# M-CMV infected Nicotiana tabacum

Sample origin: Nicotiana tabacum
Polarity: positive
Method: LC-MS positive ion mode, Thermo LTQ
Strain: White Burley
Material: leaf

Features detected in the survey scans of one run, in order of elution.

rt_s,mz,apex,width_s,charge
281,734.3,1.5e4,4,-
281,808.8,1.3e4,3,-
281,179.3,2.0e4,9,-
281,294.7,1.7e4,3,-
281,677.2,1.6e4,2,1
281,323.2,1.5e4,3,-
281,441.3,1.5e4,4,-
282,466.3,3.1e4,3,-
282,523.4,2.3e4,5,-
282,518.1,1.8e4,4,-
282,246.1,1.7e4,8,-
282,100.1,1.2e4,12,-
282,390.3,3.7e4,3,-
282,174.1,2.6e4,5,-
282,471.4,2.4e4,2,1
282,820.7,1.6e4,2,-
282,376.1,1.3e4,6,-
282,389.3,5.4e4,3,-
282,411.3,1.4e4,3,-
282,745.5,1.3e4,2,-
283,94.2,3.9e4,15,-
283,236.1,2.2e4,8,-
283,245.2,1.5e4,3,-
284,339.4,5.3e4,2,1
284,124.0,3.9e4,12,-
284,239.2,2.7e4,8,-
284,140.0,1.7e4,3,-
284,177.0,1.3e4,4,-
284,237.1,1.2e4,11,-
284,223.2,3.8e4,5,-
284,338.3,3.5e4,2,-
284,540.2,2.1e4,5,-
284,337.5,1.9e4,2,-
284,212.1,1.9e4,9,-
284,106.9,1.8e4,9,-
285,501.3,3.1e4,3,-
285,545.5,2.9e4,4,1
285,588.1,2.6e4,2,1
285,317.3,2.5e4,3,-
285,687.3,2.3e4,2,1
285,688.4,2.1e4,3,1
285,526.8,1.3e4,4,-
285,173.1,2.2e4,13,-
285,129.0,2.1e4,11,-
285,593.4,1.5e4,3,-
286,215.3,5.4e4,3,-
286,253.1,1.7e4,4,-
286,853.0,1.3e4,6,-
286,843.3,4.4e4,1,-
286,804.8,4.0e4,3,-
286,125.0,1.6e4,15,-
286,820.9,1.6e4,1,-
286,354.2,1.3e4,3,-
286,417.5,1.3e4,4,-
286,479.3,3.7e4,3,1
286,474.1,3.5e4,3,-
286,442.2,3.5e4,1,-
286,447.4,2.3e4,2,-
286,343.3,1.7e4,5,-
287,479.5,5.6e4,4,1
287,567.5,3.0e4,3,1
287,566.5,2.9e4,2,-
287,823.5,1.6e4,2,-
287,565.4,1.6e4,4,-
287,876.0,1.6e4,4,-
287,525.5,1.2e4,3,-
287,967.3,1.2e4,4,-
288,422.3,6.2e4,2,1
288,427.3,4.4e4,2,-
288,421.2,1.9e4,2,-
288,296.3,3.2e4,2,-
288,686.2,2.5e4,3,-
288,416.2,2.1e4,3,-
288,691.5,1.9e4,3,-
288,872.5,1.2e4,3,-
289,340.4,2.3e4,3,-
289,952.5,2.1e4,2,-
289,341.3,1.3e4,6,-
289,406.5,3.5e4,2,-
289,879.0,2.3e4,2,-
289,428.5,1.5e4,2,-
289,491.2,1.4e4,3,-
289,701.4,6.9e4,2,1
289,656.9,6.0e4,2,1
289,373.3,4.0e4,2,-
289,385.3,3.4e4,2,-
289,393.2,2.7e4,2,-
289,675.8,2.6e4,2,-
289,384.5,2.1e4,3,-
289,671.7,1.7e4,4,-
289,656.1,1.6e4,3,-
289,713.3,1.4e4,3,-
289,418.4,1.4e4,3,-
289,415.2,1.3e4,6,-
289,677.4,1.3e4,3,-
290,672.5,5.0e4,3,-
290,454.2,3.2e4,3,-
290,296.0,2.9e4,5,-
290,721.3,2.5e4,2,1
290,628.7,2.4e4,3,-
